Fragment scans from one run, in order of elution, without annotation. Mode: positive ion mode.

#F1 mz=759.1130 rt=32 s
121.0649; 27 / 138.0895; 32 / 139.0915; 4 / 289.9469; 4 / 352.9491; 3 / 393.9693; 5 / 413.9736; 3 / 477.9849; 5 / 540.0032; 11 / 558.0197; 6 / 621.9443; 3 / 622.0283; 100 / 623.0364; 11 / 624.0230; 3

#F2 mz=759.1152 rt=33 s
121.0650; 31 / 122.0676; 3 / 138.0909; 42 / 247.9377; 2 / 331.9563; 3 / 351.9723; 3 / 455.9907; 5 / 477.9835; 3 / 540.0092; 5 / 558.0196; 3 / 622.0282; 100 / 622.9711; 2 / 623.0296; 15 / 624.0328; 3

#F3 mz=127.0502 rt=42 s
84.9590; 32 / 99.0445; 6 / 102.9704; 10 / 110.0582; 8 / 124.9994; 9 / 127.0482; 100

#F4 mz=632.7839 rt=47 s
188.0610; 11 / 208.0107; 10 / 229.0650; 9 / 230.7702; 8 / 233.0553; 30 / 274.0772; 8 / 317.9470; 7 / 360.9699; 100 / 361.0535; 9 / 361.9666; 19 / 477.8521; 7 / 487.8714; 14 / 604.9465; 7 / 619.1490; 8

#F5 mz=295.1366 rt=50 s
86.0952; 5 / 88.0380; 9 / 97.0324; 6 / 126.0536; 4 / 132.1027; 6 / 145.1022; 5 / 161.0667; 10 / 186.0794; 6 / 210.1093; 8 / 230.1401; 43 / 248.1515; 6 / 258.1345; 27 / 276.1449; 100 / 277.1515; 24

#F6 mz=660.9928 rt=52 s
230.8698; 60 / 298.0622; 81 / 301.9915; 62 / 349.0201; 100 / 366.8777; 94 / 377.0235; 49 / 396.0359; 53 / 469.1155; 94 / 474.8341; 51 / 490.5046; 62 / 498.0863; 62 / 540.0062; 51 / 552.2048; 60 / 622.0347; 51

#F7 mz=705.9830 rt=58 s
86.0985; 10 / 274.9341; 15 / 417.1642; 7 / 518.0024; 11 / 537.5591; 9 / 581.4912; 7 / 582.0182; 7 / 595.4664; 7 / 597.1801; 12 / 602.0322; 7 / 622.0325; 12 / 644.0079; 100 / 645.0215; 18 / 705.9799; 67

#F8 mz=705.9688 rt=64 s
129.0536; 9 / 334.9514; 10 / 414.9514; 10 / 430.0546; 13 / 521.4152; 10 / 550.0504; 9 / 585.9064; 9 / 593.9891; 9 / 602.0219; 26 / 643.9034; 11 / 644.0107; 100 / 645.0100; 10 / 646.0056; 12 / 705.9775; 76

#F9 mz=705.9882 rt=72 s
208.9408; 9 / 281.9631; 11 / 291.8902; 11 / 375.7306; 8 / 431.9607; 10 / 462.0107; 8 / 542.0196; 9 / 555.8221; 8 / 583.0264; 10 / 602.0174; 13 / 619.4980; 17 / 644.0051; 100 / 644.1620; 8 / 645.0151; 21

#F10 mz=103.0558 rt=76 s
77.0395; 10 / 84.9592; 14 / 95.0569; 15 / 103.0539; 100

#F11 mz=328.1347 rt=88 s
115.0524; 10 / 117.0575; 7 / 133.0499; 10 / 162.9517; 11 / 178.0923; 16 / 182.0939; 7 / 198.0905; 13 / 211.0135; 8 / 214.1314; 9 / 215.0654; 7 / 264.1218; 8 / 265.1319; 10 / 292.1184; 18 / 310.1290; 100

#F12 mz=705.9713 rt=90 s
83.0209; 9 / 85.0799; 19 / 185.9492; 15 / 192.0144; 11 / 282.0010; 12 / 341.2183; 10 / 518.0063; 10 / 538.4778; 10 / 542.0204; 11 / 602.0213; 12 / 616.9786; 11 / 622.0297; 24 / 644.0118; 100 / 645.0174; 17

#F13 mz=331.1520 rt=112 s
148.0574; 9 / 171.0217; 9 / 172.0715; 11 / 185.1269; 22 / 223.1069; 16 / 227.0978; 12 / 242.0208; 11 / 279.1277; 12 / 312.1539; 12 / 312.9687; 11 / 313.1414; 28 / 329.0847; 11 / 329.1489; 20 / 331.1512; 100

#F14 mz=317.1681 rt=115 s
126.0726; 21 / 171.1148; 26 / 174.0735; 17 / 213.1596; 21 / 232.1356; 19 / 269.1440; 35 / 281.1520; 44 / 288.1139; 17 / 298.1345; 24 / 299.1694; 38 / 300.1618; 19 / 300.1913; 19 / 315.1446; 24 / 317.1721; 100

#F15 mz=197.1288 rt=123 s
87.0466; 11 / 101.0213; 6 / 102.9482; 6 / 136.9340; 8 / 151.0798; 7 / 158.9603; 5 / 159.9565; 6 / 160.0608; 6 / 175.1372; 14 / 179.1133; 5 / 182.0794; 14 / 190.9603; 6 / 197.1272; 100

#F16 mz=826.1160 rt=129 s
188.0743; 19 / 203.9399; 4 / 205.0976; 23 / 325.0184; 5 / 393.9752; 4 / 472.5422; 4 / 540.0086; 11 / 541.0236; 5 / 558.0106; 5 / 577.6165; 4 / 622.0270; 100 / 623.0250; 9 / 695.5047; 4 / 778.4293; 4

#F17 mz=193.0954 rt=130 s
81.0701; 7 / 86.0967; 14 / 89.0557; 7 / 107.0675; 6 / 124.0248; 9 / 133.0688; 10 / 134.9574; 5 / 135.0468; 8 / 167.9723; 6 / 170.9754; 7 / 171.0120; 10 / 193.0943; 100

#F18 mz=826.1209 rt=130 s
146.0597; 9 / 184.0932; 4 / 188.0708; 17 / 202.0580; 3 / 205.0959; 30 / 206.0977; 5 / 225.9323; 5 / 247.9188; 4 / 269.9337; 4 / 540.0071; 6 / 619.0844; 4 / 622.0303; 100 / 623.0333; 20 / 624.0460; 3

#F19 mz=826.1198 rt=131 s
155.0678; 5 / 188.0703; 16 / 193.1026; 5 / 205.0967; 27 / 206.0979; 8 / 227.0859; 10 / 283.1216; 5 / 396.9889; 5 / 477.9931; 12 / 539.9913; 6 / 540.0713; 5 / 558.0204; 7 / 622.0289; 100 / 623.0278; 20

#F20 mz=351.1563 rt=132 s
137.0732; 10 / 185.1113; 15 / 195.0525; 12 / 268.1117; 10 / 273.1204; 46 / 274.1322; 11 / 287.1462; 11 / 298.0856; 14 / 304.8698; 10 / 307.0934; 10 / 316.1327; 17 / 333.1401; 100 / 334.1466; 19 / 351.1563; 55

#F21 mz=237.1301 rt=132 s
91.0534; 4 / 119.0732; 27 / 120.0797; 6 / 157.0902; 4 / 166.0882; 10 / 172.1152; 13 / 173.0980; 4 / 176.1160; 5 / 185.9388; 4 / 190.1228; 100 / 191.1240; 8 / 192.1379; 6 / 208.1298; 3 / 237.1316; 24

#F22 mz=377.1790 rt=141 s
95.0473; 12 / 132.0625; 13 / 136.0749; 12 / 140.9999; 13 / 165.0550; 11 / 188.0008; 11 / 213.0201; 11 / 227.2021; 11 / 231.1698; 11 / 261.1219; 20 / 262.1162; 13 / 328.1460; 12 / 375.1763; 12 / 377.1768; 100

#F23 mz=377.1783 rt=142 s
136.0725; 2 / 159.0781; 3 / 193.0709; 2 / 259.1197; 3 / 262.1243; 2 / 272.0437; 3 / 291.1412; 2 / 313.2169; 2 / 321.1288; 2 / 346.1758; 2 / 357.1027; 2 / 375.1128; 2 / 375.1680; 6 / 377.1797; 100

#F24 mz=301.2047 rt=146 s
89.0589; 16 / 116.0712; 4 / 133.0855; 22 / 177.1116; 12 / 195.1227; 2 / 283.1750; 100 / 284.1799; 11

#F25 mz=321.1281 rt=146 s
86.0582; 5 / 110.0740; 9 / 112.1012; 6 / 127.0377; 5 / 127.1461; 5 / 144.0475; 5 / 157.0985; 5 / 227.1094; 6 / 260.1129; 6 / 261.1264; 7 / 277.0618; 5 / 303.1325; 6 / 319.1343; 100 / 321.1328; 34

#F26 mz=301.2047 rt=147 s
89.0597; 19 / 133.0856; 22 / 177.1125; 12 / 239.1496; 3 / 283.1758; 100 / 284.1786; 11 / 285.1838; 3

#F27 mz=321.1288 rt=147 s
202.0921; 3 / 233.0685; 2 / 261.1327; 5 / 319.0872; 3 / 319.1366; 100 / 321.1335; 28

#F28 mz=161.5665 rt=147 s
100.9906; 26 / 121.0732; 21 / 127.0383; 17 / 135.0482; 37 / 138.9839; 19 / 139.0536; 48 / 148.0573; 100

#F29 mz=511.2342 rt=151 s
150.0535; 9 / 184.0758; 9 / 243.1174; 9 / 290.0008; 8 / 301.1547; 8 / 302.1562; 9 / 347.1426; 8 / 349.1850; 25 / 350.1816; 10 / 351.1313; 9 / 357.8067; 8 / 509.1525; 20 / 509.2343; 8 / 511.2307; 100

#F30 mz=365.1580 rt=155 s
116.0695; 2 / 191.0825; 2 / 305.1598; 9 / 306.1601; 3 / 347.1594; 4 / 363.1626; 100 / 365.1575; 57

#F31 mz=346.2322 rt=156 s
89.0597; 36 / 90.0639; 2 / 133.0853; 35 / 134.0858; 4 / 177.1123; 19 / 178.1178; 2 / 221.1391; 7 / 239.1472; 4 / 283.1742; 3 / 327.2022; 100 / 328.2057; 30 / 329.2063; 4 / 344.2290; 5

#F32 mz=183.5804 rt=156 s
113.0332; 7 / 113.9429; 8 / 113.9678; 13 / 119.0014; 7 / 120.9792; 6 / 139.0040; 8 / 139.0516; 39 / 141.9601; 24 / 142.9642; 8 / 145.0185; 9 / 148.0579; 17 / 159.9683; 22 / 161.0645; 100

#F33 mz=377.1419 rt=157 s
191.0143; 4 / 200.1185; 4 / 221.0693; 4 / 248.0146; 4 / 261.1245; 6 / 270.1217; 4 / 277.0931; 4 / 319.1393; 16 / 323.1255; 5 / 331.2285; 4 / 355.0788; 4 / 361.1469; 4 / 375.1570; 7 / 377.1442; 100

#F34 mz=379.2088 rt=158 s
114.0907; 20 / 120.0798; 13 / 169.0532; 8 / 207.0557; 9 / 217.1538; 12 / 233.1318; 10 / 241.0472; 8 / 259.1644; 100 / 273.0809; 8 / 319.1349; 13 / 359.1228; 11 / 377.1426; 86 / 377.2039; 9 / 379.2041; 37

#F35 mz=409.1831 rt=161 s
86.0950; 3 / 129.1037; 3 / 167.0210; 3 / 175.0712; 4 / 182.0826; 4 / 218.0846; 4 / 230.1354; 3 / 248.2813; 3 / 357.9291; 3 / 371.2135; 4 / 397.2324; 3 / 400.1999; 3 / 407.1873; 37 / 409.1845; 100

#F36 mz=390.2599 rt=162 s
89.0594; 34 / 133.0855; 36 / 134.0906; 4 / 177.1115; 18 / 221.1388; 4 / 265.1639; 3 / 283.1731; 2 / 371.2281; 100 / 372.2308; 23 / 373.2332; 5 / 388.2556; 14 / 390.2592; 2

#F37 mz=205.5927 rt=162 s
110.0706; 10 / 124.9589; 12 / 137.0101; 17 / 139.0516; 16 / 145.0168; 11 / 148.0567; 20 / 152.0566; 16 / 161.0665; 100 / 163.0305; 16 / 181.0412; 17 / 183.0763; 59 / 184.0740; 10 / 189.0469; 20 / 197.0643; 11

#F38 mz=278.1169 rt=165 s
125.0954; 8 / 136.0741; 11 / 167.0744; 11 / 168.0753; 13 / 170.1014; 7 / 183.0678; 13 / 184.0770; 100 / 185.0798; 9 / 199.1281; 9 / 230.1759; 12 / 244.1348; 8 / 249.1587; 13 / 250.1689; 10 / 253.1600; 7

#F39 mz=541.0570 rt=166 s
108.0452; 3 / 156.0117; 39 / 157.0143; 5 / 158.0061; 2 / 271.0312; 100 / 272.0332; 13 / 273.0302; 9

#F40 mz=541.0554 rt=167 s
116.0275; 2 / 156.0112; 45 / 157.0142; 3 / 158.0075; 2 / 271.0317; 100 / 272.0340; 12 / 273.0307; 10

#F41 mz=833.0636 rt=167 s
271.0292; 2 / 293.0136; 100 / 294.0168; 16 / 295.0115; 10 / 311.0209; 4 / 563.0390; 15 / 564.0385; 6 / 565.0352; 3

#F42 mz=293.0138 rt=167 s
84.0793; 8 / 84.9592; 9 / 92.0489; 10 / 119.0450; 7 / 124.0760; 9 / 136.0783; 12 / 168.1115; 12 / 209.0089; 11 / 209.0995; 8 / 209.1359; 7 / 229.0969; 7 / 234.9763; 9 / 276.1202; 8 / 293.0172; 100

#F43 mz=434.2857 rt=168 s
87.0440; 2 / 89.0593; 35 / 133.0858; 44 / 177.1126; 20 / 221.1385; 7 / 265.1666; 3 / 283.1768; 3 / 327.2025; 4 / 371.2285; 3 / 415.2536; 100 / 416.2569; 22 / 417.2619; 4 / 432.2804; 33

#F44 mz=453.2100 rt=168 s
306.1850; 2 / 325.9852; 2 / 393.2134; 9 / 449.4901; 2 / 451.1551; 4 / 451.2166; 100 / 453.2100; 71

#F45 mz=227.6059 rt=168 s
86.0996; 25 / 127.0745; 17 / 149.0125; 29 / 153.1445; 20 / 161.0653; 36 / 163.0284; 52 / 181.0773; 20 / 183.0790; 29 / 189.0443; 25 / 199.0878; 60 / 205.0911; 100 / 207.0554; 26 / 209.0752; 20 / 218.0719; 19

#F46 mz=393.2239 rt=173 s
128.1067; 59 / 149.0353; 11 / 164.1068; 15 / 181.0919; 13 / 233.0971; 14 / 233.1252; 10 / 273.1160; 10 / 273.1821; 100 / 274.1797; 17 / 309.1833; 12 / 357.1952; 14 / 369.0091; 10 / 391.1369; 12 / 391.1865; 20

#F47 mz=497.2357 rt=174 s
81.0339; 2 / 132.1041; 2 / 213.1510; 2 / 225.1036; 2 / 255.1282; 2 / 275.1155; 2 / 279.1017; 2 / 324.1854; 2 / 410.2888; 2 / 415.0168; 2 / 441.1799; 3 / 453.2005; 2 / 495.2422; 44 / 497.2344; 100

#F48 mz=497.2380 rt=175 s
437.2386; 12 / 438.2399; 3 / 495.2411; 100 / 497.2379; 26

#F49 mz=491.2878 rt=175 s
89.0591; 65 / 103.0376; 40 / 133.0854; 56 / 147.0673; 11 / 175.1000; 14 / 177.1146; 22 / 191.0881; 16 / 235.1159; 15 / 279.1550; 9 / 437.2393; 43 / 455.2526; 10 / 473.2601; 100 / 474.2524; 28 / 491.2899; 41

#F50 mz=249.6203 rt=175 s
139.0469; 18 / 156.0995; 18 / 158.1544; 24 / 161.0682; 38 / 163.0693; 25 / 176.0835; 18 / 196.0834; 34 / 205.0877; 65 / 207.0523; 38 / 227.1037; 100 / 228.9144; 22 / 233.0740; 36 / 233.1190; 34 / 247.8057; 23

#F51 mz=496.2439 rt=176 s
106.0530; 4 / 133.1035; 5 / 198.9346; 4 / 219.0266; 5 / 333.0547; 5 / 358.7355; 5 / 367.1610; 5 / 385.0889; 6 / 437.2384; 57 / 438.2372; 16 / 475.6650; 5 / 493.1258; 7 / 494.1736; 4 / 496.2430; 100

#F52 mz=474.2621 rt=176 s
87.0432; 5 / 89.0597; 53 / 131.0741; 5 / 133.0856; 61 / 134.0901; 10 / 175.0930; 9 / 177.1129; 17 / 191.0927; 5 / 283.1790; 6 / 309.1857; 6 / 415.2595; 5 / 459.1800; 7 / 459.2805; 100 / 460.2766; 19

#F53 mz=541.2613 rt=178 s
136.0720; 2 / 149.9483; 2 / 161.0984; 2 / 269.1128; 2 / 270.1205; 2 / 288.0888; 2 / 299.1587; 3 / 364.7990; 2 / 369.0620; 2 / 379.1154; 2 / 385.6756; 2 / 495.6718; 2 / 539.2762; 11 / 541.2619; 100

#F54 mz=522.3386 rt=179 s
87.0441; 4 / 89.0596; 30 / 133.0856; 38 / 134.0894; 3 / 177.1116; 17 / 221.1376; 7 / 265.1667; 4 / 309.1904; 3 / 459.2799; 2 / 503.3066; 100 / 504.3099; 22 / 505.3134; 6 / 520.3328; 98 / 522.3389; 6

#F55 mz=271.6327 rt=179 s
145.0195; 30 / 156.0161; 19 / 161.0640; 60 / 163.0276; 22 / 181.0383; 30 / 189.0412; 34 / 196.0858; 30 / 205.0868; 19 / 207.0539; 49 / 218.0966; 31 / 227.1037; 23 / 233.0659; 23 / 249.1182; 100 / 251.0802; 32

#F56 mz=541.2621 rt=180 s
136.0772; 2 / 481.2662; 13 / 482.2704; 4 / 539.1824; 4 / 539.2664; 100 / 541.2620; 53

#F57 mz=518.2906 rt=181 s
87.0426; 5 / 89.0594; 47 / 103.0400; 6 / 131.0712; 8 / 133.0857; 42 / 177.1116; 28 / 221.1382; 7 / 235.1187; 7 / 265.1604; 5 / 371.2261; 4 / 459.2675; 6 / 503.3049; 100 / 504.3100; 21 / 505.3103; 4

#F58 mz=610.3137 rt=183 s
80.9489; 11 / 177.1003; 11 / 219.1246; 12 / 271.1169; 11 / 323.1013; 15 / 336.9337; 15 / 339.0194; 13 / 341.0768; 11 / 378.0855; 13 / 390.2112; 14 / 418.3045; 17 / 591.3527; 18 / 608.3627; 13 / 610.3046; 100

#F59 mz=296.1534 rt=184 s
86.1000; 20 / 89.0591; 14 / 133.0880; 14 / 155.1013; 18 / 163.0177; 17 / 184.0791; 21 / 222.2024; 14 / 254.9776; 14 / 265.0437; 15 / 272.1346; 29 / 273.0757; 14 / 286.1538; 24 / 294.1424; 39 / 296.1558; 100

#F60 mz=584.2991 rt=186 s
155.0726; 4 / 283.1103; 4 / 287.1546; 5 / 348.1004; 4 / 435.1739; 4 / 437.9965; 3 / 439.1900; 4 / 442.1189; 4 / 525.2841; 39 / 526.1056; 4 / 526.2905; 16 / 527.3106; 8 / 582.1708; 4 / 584.2957; 100

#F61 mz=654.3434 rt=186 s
89.0577; 30 / 97.0642; 25 / 219.0073; 35 / 317.1536; 34 / 479.2849; 31 / 519.1697; 26 / 542.1351; 31 / 612.0712; 27 / 635.2438; 42 / 635.3842; 84 / 651.2469; 28 / 652.2609; 29 / 652.4030; 33 / 654.3419; 100

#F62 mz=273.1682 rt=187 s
78.8947; 5 / 172.0713; 5 / 191.0785; 6 / 213.1410; 6 / 225.2152; 4 / 273.1683; 100

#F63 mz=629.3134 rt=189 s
315.1543; 6 / 354.2057; 2 / 374.2360; 2 / 376.2109; 2 / 419.8922; 2 / 444.2131; 2 / 461.0999; 2 / 491.0686; 2 / 521.2571; 2 / 568.1408; 2 / 622.2676; 2 / 627.2170; 2 / 627.3212; 9 / 629.3148; 100

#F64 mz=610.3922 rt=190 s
89.0596; 27 / 133.0854; 31 / 177.1121; 12 / 221.1385; 3 / 353.2159; 2 / 591.3591; 49 / 592.3626; 16 / 593.3657; 3 / 608.3859; 100 / 610.3872; 9

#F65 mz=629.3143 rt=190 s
569.3131; 15 / 570.3251; 4 / 627.3202; 100 / 629.3156; 50

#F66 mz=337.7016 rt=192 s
89.0590; 100 / 133.0842; 63 / 161.0652; 53 / 166.0887; 64 / 177.1087; 60 / 188.1042; 52 / 208.0545; 27 / 210.1185; 27 / 233.0712; 66 / 251.0775; 33 / 277.0895; 39 / 315.1564; 55 / 321.1223; 29 / 329.1836; 33

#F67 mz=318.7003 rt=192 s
80.0553; 16 / 87.0425; 5 / 89.0590; 92 / 90.0629; 6 / 102.0668; 23 / 124.0797; 22 / 131.0694; 6 / 133.0852; 100 / 142.0912; 5 / 146.0930; 14 / 155.1008; 22 / 177.1116; 32 / 199.1250; 8 / 221.1346; 6

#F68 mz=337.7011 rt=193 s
89.0607; 100 / 133.0861; 77 / 144.0778; 78 / 166.0895; 54 / 177.1119; 52 / 188.1022; 27 / 210.1179; 39 / 240.1129; 23 / 249.1131; 23 / 251.0829; 25 / 277.0976; 25 / 315.1189; 22 / 315.1530; 32 / 329.1935; 33

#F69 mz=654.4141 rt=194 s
87.0436; 2 / 89.0599; 20 / 131.0709; 2 / 133.0852; 30 / 175.0966; 3 / 177.1118; 8 / 182.0828; 3 / 221.1391; 4 / 309.1894; 4 / 591.3578; 2 / 635.3835; 38 / 636.3876; 9 / 652.4127; 100 / 654.4189; 11

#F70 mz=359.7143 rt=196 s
89.0591; 100 / 124.0783; 6 / 133.0872; 54 / 144.0771; 25 / 166.0928; 50 / 177.1124; 25 / 188.1026; 36 / 210.1160; 19 / 221.1442; 8 / 232.1282; 9 / 240.1095; 6 / 254.1439; 8 / 351.2010; 38 / 351.7037; 18

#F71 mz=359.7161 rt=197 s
89.0592; 100 / 133.0846; 66 / 144.0775; 54 / 166.0905; 78 / 177.1122; 40 / 188.1015; 66 / 199.1810; 11 / 210.1148; 31 / 221.1446; 16 / 232.1307; 25 / 337.1743; 11 / 340.7172; 17 / 351.2035; 53 / 351.7052; 17

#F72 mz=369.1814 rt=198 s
86.0935; 7 / 89.0563; 7 / 99.0018; 7 / 121.0870; 7 / 133.0859; 11 / 174.1128; 7 / 175.0868; 8 / 180.8936; 7 / 221.9905; 9 / 257.1278; 8 / 301.1005; 8 / 323.1468; 8 / 335.7050; 10 / 369.1833; 100

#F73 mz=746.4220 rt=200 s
89.0580; 2 / 133.0837; 2 / 135.0878; 2 / 402.9643; 2 / 430.1537; 2 / 726.4268; 2 / 742.4583; 2 / 743.4869; 2 / 746.4210; 100

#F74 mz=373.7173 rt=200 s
89.0323; 9 / 89.0600; 100 / 90.0618; 22 / 133.0853; 59 / 134.0908; 18 / 144.0791; 44 / 166.0901; 46 / 175.0920; 16 / 177.1136; 26 / 188.1042; 54 / 210.1190; 18 / 221.1365; 22 / 348.9963; 12 / 349.1909; 9

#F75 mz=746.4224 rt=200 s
134.0912; 2 / 239.0021; 2 / 310.1800; 3 / 331.0755; 3 / 375.0424; 3 / 513.0831; 3 / 547.2726; 3 / 613.2081; 3 / 643.9969; 3 / 713.1542; 3 / 744.2712; 2 / 744.4160; 3 / 744.4861; 3 / 746.4209; 100

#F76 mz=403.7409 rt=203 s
89.0595; 100 / 133.0851; 67 / 144.0781; 51 / 166.0912; 47 / 177.1136; 52 / 188.1024; 61 / 210.1173; 58 / 221.1372; 12 / 232.1310; 21 / 254.1425; 14 / 276.1539; 11 / 384.2376; 18 / 395.2257; 59 / 395.7350; 15

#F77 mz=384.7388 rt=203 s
80.0539; 18 / 89.0593; 100 / 90.0638; 6 / 102.0690; 15 / 124.0807; 16 / 133.0848; 71 / 146.0938; 15 / 155.0986; 48 / 164.1040; 10 / 175.0956; 5 / 177.1116; 74 / 199.1254; 10 / 221.1395; 10 / 265.1630; 4

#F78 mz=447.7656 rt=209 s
89.0594; 100 / 133.0851; 81 / 144.0773; 28 / 166.0862; 23 / 188.1017; 18 / 210.1152; 32 / 221.1410; 14 / 232.1323; 24 / 254.1424; 29 / 276.1588; 15 / 436.7748; 17 / 439.2554; 65 / 439.7553; 32 / 440.2586; 17

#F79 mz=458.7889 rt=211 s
89.0591; 100 / 102.0675; 9 / 133.0856; 86 / 144.0771; 16 / 155.1010; 13 / 166.0897; 24 / 177.1129; 58 / 188.1031; 19 / 199.1253; 10 / 210.1176; 17 / 221.1383; 46 / 265.1637; 16 / 450.2750; 19 / 457.2361; 22

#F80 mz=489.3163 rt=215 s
89.0585; 100 / 133.0844; 98 / 166.0895; 26 / 177.1121; 62 / 188.1029; 33 / 199.1225; 24 / 221.1336; 27 / 232.1293; 35 / 254.1424; 20 / 472.2847; 22 / 480.8057; 28 / 483.2779; 41 / 487.2657; 22 / 489.3177; 22

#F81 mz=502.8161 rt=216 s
89.0598; 100 / 102.0714; 8 / 133.0858; 95 / 134.0900; 8 / 155.1021; 11 / 166.0892; 15 / 177.1130; 58 / 188.1026; 22 / 199.1272; 17 / 210.1168; 12 / 221.1418; 31 / 243.1570; 12 / 265.1634; 10 / 501.2573; 66

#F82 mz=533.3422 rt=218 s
89.0595; 100 / 133.0854; 94 / 144.0768; 32 / 177.1137; 49 / 188.1031; 24 / 210.1155; 17 / 221.1413; 21 / 232.1300; 18 / 243.1543; 18 / 276.1575; 20 / 524.8344; 22 / 525.3317; 23 / 527.3055; 70 / 531.2830; 18

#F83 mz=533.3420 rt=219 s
89.0593; 95 / 103.0362; 14 / 133.0853; 100 / 166.0902; 29 / 177.1121; 45 / 193.0498; 14 / 210.1160; 13 / 221.1383; 26 / 243.1191; 12 / 243.1548; 14 / 254.1428; 12 / 525.3243; 18 / 527.3041; 38 / 527.8066; 11

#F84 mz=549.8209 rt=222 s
89.0599; 46 / 103.0407; 9 / 133.0851; 100 / 144.0772; 25 / 166.0887; 16 / 177.1110; 39 / 188.1017; 35 / 210.1138; 22 / 221.1353; 17 / 232.1266; 12 / 254.1449; 11 / 397.2425; 8 / 515.9016; 9 / 549.8140; 15

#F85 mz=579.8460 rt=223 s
89.0592; 50 / 133.0856; 65 / 177.1111; 32 / 188.1065; 19 / 193.0492; 20 / 210.1174; 20 / 232.1301; 20 / 563.2709; 17 / 568.8539; 20 / 569.3577; 23 / 571.3351; 44 / 571.8356; 48 / 577.3639; 17 / 579.8432; 100

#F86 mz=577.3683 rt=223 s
89.0593; 93 / 133.0855; 100 / 144.0763; 28 / 177.1126; 63 / 188.1060; 32 / 193.0493; 36 / 210.1147; 35 / 232.1332; 26 / 254.1449; 30 / 568.8571; 69 / 569.3575; 34 / 571.3366; 89 / 571.8323; 36 / 577.3724; 42

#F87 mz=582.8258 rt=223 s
89.0604; 14 / 133.0858; 22 / 166.0961; 12 / 177.1126; 18 / 188.1053; 8 / 193.0499; 16 / 210.1169; 10 / 571.3344; 25 / 571.8387; 15 / 572.3337; 12 / 579.8420; 41 / 580.3416; 19 / 580.8504; 12 / 582.8235; 100

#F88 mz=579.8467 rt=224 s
89.0596; 100 / 133.0857; 92 / 177.1133; 69 / 193.0479; 26 / 221.1386; 35 / 232.1310; 20 / 243.1544; 29 / 254.1390; 19 / 265.1627; 19 / 569.3575; 20 / 571.3380; 44 / 571.8367; 21 / 572.3302; 20 / 579.8430; 52

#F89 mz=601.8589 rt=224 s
89.0588; 47 / 117.0921; 19 / 133.0846; 55 / 144.0784; 27 / 166.0911; 20 / 177.1120; 29 / 221.1403; 22 / 232.1313; 17 / 590.8657; 19 / 593.3486; 60 / 593.8468; 48 / 599.3849; 28 / 599.8835; 20 / 601.8554; 100

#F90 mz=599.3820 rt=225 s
89.0586; 100 / 133.0856; 87 / 166.0886; 21 / 177.1128; 56 / 188.1067; 26 / 210.1179; 26 / 232.1306; 20 / 276.1548; 22 / 298.1685; 19 / 590.8673; 58 / 591.3705; 41 / 591.8690; 25 / 593.3422; 97 / 593.8445; 33

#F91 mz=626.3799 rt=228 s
89.0599; 28 / 102.0671; 5 / 133.0867; 34 / 177.1120; 19 / 199.1247; 7 / 221.1390; 11 / 243.1519; 5 / 265.1679; 6 / 541.0081; 7 / 622.0312; 5 / 623.0335; 100 / 623.8716; 12 / 624.0335; 29 / 624.3707; 7

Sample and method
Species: Homo sapiens
Instrument: maXis impact HD
Sample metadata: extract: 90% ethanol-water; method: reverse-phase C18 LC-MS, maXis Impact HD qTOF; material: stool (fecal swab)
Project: American Gut Phase 1 - Metabolomics
Keywords: human, stool, fecal, metabolome
